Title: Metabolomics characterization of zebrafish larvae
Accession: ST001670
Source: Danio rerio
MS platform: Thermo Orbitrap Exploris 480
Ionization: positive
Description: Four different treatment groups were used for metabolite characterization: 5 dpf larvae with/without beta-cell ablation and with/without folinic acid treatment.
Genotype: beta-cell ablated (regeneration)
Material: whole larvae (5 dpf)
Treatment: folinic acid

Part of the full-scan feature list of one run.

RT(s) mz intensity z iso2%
456 199.039 9.5e4 - -
456 514.326 8.3e4 - -
456 202.056 7.4e4 - -
456 199.108 7.4e4 - -
456 291.130 3.2e5 - -
456 323.075 2.8e5 - -
456 283.046 2.1e5 - -
456 649.023 1.3e5 - -
456 196.125 9.3e4 - -
456 230.090 8.4e4 - -
456 237.012 7.9e4 - -
456 179.982 7.3e4 - -
457 173.128 6.8e5 1 -
457 102.055 6.3e5 - -
457 197.129 5.7e5 - -
457 74.060 5.4e5 - -
457 228.143 4.4e5 1 -
457 79.043 3.8e5 - -
457 85.076 3.0e5 - -
457 164.008 1.6e5 - -
457 389.180 1.5e5 - -
457 227.139 1.3e5 - -
457 305.152 9.1e4 - -
457 405.198 8.6e4 - -
457 538.015 8.1e4 - -
457 534.173 7.9e4 - -
458 523.998 7.0e5 1 -
458 124.087 6.0e5 - -
458 539.017 3.3e5 - -
458 231.170 2.9e5 - -
458 332.145 2.0e5 - -
458 187.108 1.8e5 - -
458 152.071 1.5e5 - -
458 391.183 1.5e5 - -
458 233.132 1.1e5 - -
458 91.070 9.2e4 - -
458 385.220 8.8e4 - -
458 129.066 8.6e4 - -
458 108.078 7.9e4 - -
458 514.300 7.9e4 - -
458 340.100 7.1e4 - -
458 105.068 6.9e4 - -
458 424.193 6.7e4 - -
458 191.103 6.7e5 1 -
458 296.066 6.2e5 1 -
458 441.111 5.0e5 - -
458 515.213 2.8e5 - -
458 87.092 2.7e5 - -
458 183.128 1.4e5 - -
458 296.091 1.0e5 - -
458 246.206 9.1e4 - -
459 166.115 3.2e5 - -
459 181.106 2.9e5 - -
459 166.102 2.6e5 - -
459 189.123 2.3e5 - -
459 454.135 1.2e5 - -
459 177.087 1.2e5 - -
459 115.087 1.2e5 - -
459 99.092 1.0e5 - -
459 125.000 9.6e4 - -
460 180.103 9.6e4 - -
460 101.071 6.5e5 - -
460 270.110 6.7e4 - -
461 520.158 5.4e5 - -
461 176.128 3.3e5 1 -
461 89.055 2.0e5 - -
461 305.134 1.2e5 - -
461 294.145 1.1e5 - -
461 442.114 9.7e4 - -
461 519.154 8.9e4 - -
461 146.092 8.2e4 - -
461 366.214 8.1e4 - -
462 153.084 6.8e5 - -
462 440.120 5.5e5 - -
462 169.058 5.2e5 1 -
462 148.074 5.0e5 - -
462 252.144 3.9e5 - -
462 441.176 3.2e5 - -
462 410.221 2.6e5 - -
462 76.076 2.4e5 - -
462 375.224 2.3e5 - -
462 242.115 2.2e5 - -
462 304.162 2.0e5 - -
462 315.115 1.8e5 - -
462 275.081 1.8e5 - -
462 229.067 1.8e5 - -
462 153.090 1.8e5 - -
462 152.081 1.6e5 - -
462 267.023 1.4e5 - -
462 135.060 1.4e5 - -
462 226.050 1.3e5 - -
462 199.144 1.3e5 - -
462 210.072 1.1e5 - -
462 288.096 1.0e5 - -
462 261.102 9.8e4 - -
462 654.073 9.7e4 - -
462 377.167 9.4e4 - -
462 439.117 8.3e4 - -
462 148.043 7.7e4 - -
462 425.266 7.6e4 - -
462 131.047 7.3e4 - -
462 360.150 6.7e4 - -
462 484.116 6.6e4 - -
462 107.078 6.6e4 - -
462 85.076 4.7e5 - -
462 222.029 4.2e5 - -
462 264.119 2.6e5 - -
462 198.052 2.5e5 - -
462 185.032 2.0e5 - -
462 185.071 1.7e5 - -
462 399.129 1.6e5 - -
462 238.045 1.5e5 - -
462 222.077 1.3e5 - -
462 163.098 1.2e5 - -
462 83.060 1.1e5 - -
462 331.093 9.2e4 - -
462 325.092 8.1e4 - -
462 300.195 7.4e4 - -
463 99.055 1.6e5 - -
463 262.051 1.5e5 - -
463 362.133 9.9e4 - -
463 171.076 9.1e4 - -
463 293.146 8.6e4 - -
463 254.019 7.9e4 - -
463 200.197 7.7e4 - -
464 206.055 6.2e5 - -
464 385.129 1.9e5 1 -
464 341.128 1.5e5 - -
464 130.054 8.7e4 - -
464 258.145 2.0e5 - -
464 102.091 1.9e5 - -
464 276.155 1.3e5 - -
464 322.188 1.0e5 - -
465 446.138 6.8e5 1 -
465 213.124 4.3e5 - -
465 204.098 7.5e4 - -
466 361.183 3.1e5 - -
466 256.150 2.3e5 - -
466 110.057 2.0e5 - -
466 377.203 1.3e5 - -
466 418.230 1.1e5 - -
466 202.065 9.0e4 - -
466 196.073 7.7e4 - -
466 327.112 7.3e4 - -
467 432.122 2.8e5 1 -
467 88.039 2.5e5 - -
467 259.085 2.1e5 - -
467 267.070 2.0e5 - -
467 185.114 1.6e5 - -
467 384.150 8.8e4 - -
467 249.059 6.9e4 - -
467 114.066 6.5e5 - -
467 87.055 2.8e5 - -
467 389.215 2.7e5 1 -
467 120.102 7.1e4 - -
468 139.068 6.3e5 - -
468 168.077 3.9e5 1 -
468 192.123 2.4e5 - -
468 333.177 2.3e5 1 12
468 277.109 1.7e5 - -
468 285.176 1.4e5 - -
468 163.071 1.2e5 - -
468 367.066 8.5e4 - -
468 376.129 7.4e4 - -
468 391.194 7.3e4 - -
469 242.135 6.0e5 - -
469 344.134 5.8e5 1 -
469 441.155 1.9e5 1 -
469 260.102 1.5e5 - -
469 173.092 1.4e5 - -
469 241.131 1.0e5 - -
469 227.114 1.1e5 - -
469 386.113 1.1e5 - -
469 384.129 8.3e4 - -
470 81.045 6.6e5 - -
470 159.088 9.2e4 - -
470 190.082 8.5e4 - -
470 174.087 8.1e4 - -
471 264.119 3.6e5 1 -
471 363.188 1.5e5 1 -
471 282.156 9.6e4 - -
471 152.057 7.0e4 - -
471 149.018 6.9e4 - -
471 253.130 1.3e5 - -
472 88.076 6.4e5 1 -
473 198.087 2.8e5 - -
473 103.087 2.3e5 - -
473 89.071 6.6e4 - -
473 343.124 6.8e5 1 -
473 266.124 3.3e5 1 -
473 85.028 1.9e5 - -
473 475.177 1.5e5 1 -
473 388.181 1.1e5 1 -
473 97.028 1.1e5 - -
473 286.140 9.9e4 - -
474 325.113 2.7e5 1 -
474 163.060 1.0e5 - -
474 145.050 9.5e4 - -
475 365.106 7.0e5 1 4
475 381.080 3.4e5 1 6
475 310.176 1.2e5 1 -
475 460.240 7.9e4 - -
476 229.118 6.7e5 1 -
476 118.086 6.5e5 - -
476 88.076 5.7e5 - -
476 303.031 1.8e5 - -
476 122.081 8.0e4 - -
476 305.027 7.8e4 - -
476 359.193 3.9e5 1 -
476 393.250 1.2e5 - -
476 373.208 6.9e4 - -
477 364.703 2.1e5 2 -
477 408.231 1.6e5 - -
477 252.109 8.7e4 - -
478 339.176 5.3e5 1 -
478 304.162 4.3e5 1 -
478 320.184 4.2e5 - -
478 170.092 2.3e5 1 -
478 280.128 1.3e5 - -
478 294.181 1.2e5 1 -
478 351.176 9.7e4 - -
478 319.180 8.8e4 - -
478 338.145 8.6e4 - -
478 387.199 8.4e4 - -
479 377.146 1.5e5 - -
479 371.187 1.2e5 - -
479 393.120 9.3e4 - -
480 290.184 5.1e5 - -
480 111.055 3.4e5 1 -
480 280.139 1.5e5 1 -
480 340.198 1.3e5 1 -
480 289.180 8.5e4 - -
481 110.071 4.4e5 1 -
481 157.074 1.1e5 - -
481 111.092 8.5e4 - -
481 274.013 7.2e4 - -
481 85.076 5.3e5 - -
481 108.056 1.6e5 - -
482 305.229 1.1e5 - -
482 165.088 1.1e5 - -
482 275.165 7.0e4 - -
486 85.076 4.9e5 - -
486 272.018 1.9e5 - -
486 230.158 1.4e5 - -
486 268.104 1.3e5 - -
486 385.726 1.1e5 - -
486 295.150 6.8e4 - -
486 105.104 7.7e4 - -
487 104.112 1.8e5 - -
487 241.130 1.6e5 1 -
489 540.263 9.8e4 - -
489 276.192 9.3e4 - -
489 289.162 7.1e4 - -
490 104.102 1.9e5 - -
490 104.111 1.5e5 - -
490 104.113 1.3e5 - -
490 261.156 8.5e4 - -
491 116.107 4.6e5 - -
491 88.076 2.6e5 - -
492 246.108 6.0e5 - -
492 269.093 3.4e5 - -
492 148.133 1.8e5 - -
492 249.107 1.4e5 - -
492 245.105 1.1e5 - -
492 237.090 1.0e5 - -
492 261.031 8.7e4 - -
493 199.123 1.1e5 - -
493 105.104 8.4e4 - -
494 245.057 4.4e5 1 -
494 239.150 3.8e5 1 -
494 198.113 1.5e5 - -
494 238.076 9.6e4 - -
494 278.994 8.7e4 - -
494 285.067 6.8e4 1 -
494 182.097 6.7e4 - -
494 81.045 5.6e5 - -
494 222.102 4.7e5 - -
494 182.110 1.0e5 - -
494 135.088 8.7e4 - -
495 263.106 7.7e4 - -
496 242.642 1.3e5 2 -
496 248.160 7.6e4 - -
496 200.116 7.6e4 - -
496 260.197 5.4e5 1 -
496 178.059 1.7e5 - -
496 290.210 9.6e4 - -
499 90.091 1.7e5 - -
500 262.151 3.7e5 1 -
500 428.262 1.2e5 1 -
501 234.145 1.1e5 - -
501 708.337 8.4e4 - -
504 118.086 3.8e5 - -
504 129.102 1.0e5 - -
504 275.172 7.4e4 - -
504 102.091 7.1e5 - -
505 246.181 1.5e5 1 -
507 134.118 8.0e4 - -
507 142.948 7.4e4 - -
508 177.135 6.9e4 - -
509 276.167 3.7e5 1 -
509 176.164 9.2e4 1 -
511 81.045 4.8e5 - -
512 186.995 7.2e4 - -
513 246.156 3.0e5 1 -
513 196.119 2.7e5 - -
513 242.208 2.6e5 - -
513 74.060 1.9e5 - -
516 163.098 9.1e4 - -
517 248.161 1.4e5 - -
517 74.096 1.3e5 - -
518 104.107 4.5e5 - -
518 164.128 3.0e5 1 -
518 262.151 1.4e5 1 -
519 118.086 3.7e5 - -
519 232.140 1.3e5 - -
522 289.162 7.2e4 - -
523 121.109 6.7e5 - -
523 137.125 2.1e5 - -
523 104.992 2.0e5 - -
523 161.114 1.9e5 - -
523 138.135 1.7e5 - -
523 77.091 1.1e5 - -
525 128.118 8.4e4 - -
525 244.166 9.5e4 1 -
525 234.145 7.2e4 - -
528 117.102 3.3e5 1 4
528 130.097 1.6e5 - -
528 100.076 1.5e5 - -
531 85.076 6.8e5 1 -
531 114.066 6.1e5 - -
531 118.086 3.5e5 - -
531 87.092 3.2e5 1 -
531 74.060 2.3e5 - -
531 74.096 1.3e5 - -
531 119.082 7.8e4 - -
534 102.055 9.4e4 - -
534 103.087 2.4e5 1 -
535 194.118 8.1e4 - -
535 106.086 6.8e4 - -
537 118.086 4.1e5 - -
539 81.045 4.0e5 - -
539 200.197 2.2e5 - -
540 246.156 2.2e5 1 -
540 218.150 1.1e5 1 -
540 192.123 1.1e5 - -
540 158.922 8.0e4 - -
541 78.956 7.9e4 - -
542 196.878 1.0e5 - -
542 202.969 9.6e4 - -
542 194.033 8.8e4 - -
543 114.066 6.6e5 - -
543 160.901 4.9e5 - -
543 156.042 4.6e5 1 6
543 120.966 2.1e5 - -
543 300.946 1.2e5 - -
543 162.900 8.3e4 - -
543 176.894 7.1e4 - -
543 174.896 4.9e5 - -
543 274.910 1.5e5 - -
543 356.855 1.1e5 - -
544 179.093 4.4e5 - -
544 197.103 4.0e5 - -
545 100.039 1.7e5 - -
545 137.082 1.3e5 - -
545 117.066 1.1e5 - -
545 330.819 1.0e5 - -
545 250.808 8.6e4 - -
545 694.813 7.7e4 - -
545 112.087 7.4e4 - -
547 400.882 2.7e5 - -
547 695.780 2.9e5 - -
547 584.815 2.9e5 - -
547 192.906 2.7e5 - -
547 358.814 2.5e5 - -
547 432.853 2.3e5 - -
547 231.989 2.2e5 - -
547 305.871 2.1e5 - -
547 388.861 1.6e5 - -
547 236.900 1.5e5 - -
547 224.898 1.3e5 - -
547 182.964 1.1e5 - -
547 474.898 1.0e5 - -
547 99.079 1.0e5 - -
547 446.762 1.0e5 - -
547 360.812 9.7e4 - -
547 702.737 9.7e4 - -
547 125.918 9.5e4 - -
547 866.712 9.4e4 - -
547 294.880 9.0e4 - -
547 221.897 8.9e4 - -
547 682.762 8.1e4 - -
547 376.826 7.9e4 - -
547 805.765 7.7e4 - -
547 334.926 7.5e4 - -
548 334.873 3.6e5 - -
548 121.923 2.3e5 - -
548 206.886 1.9e5 - -
548 736.778 1.1e5 - -
548 176.106 8.4e4 - -
548 500.857 7.7e4 - -
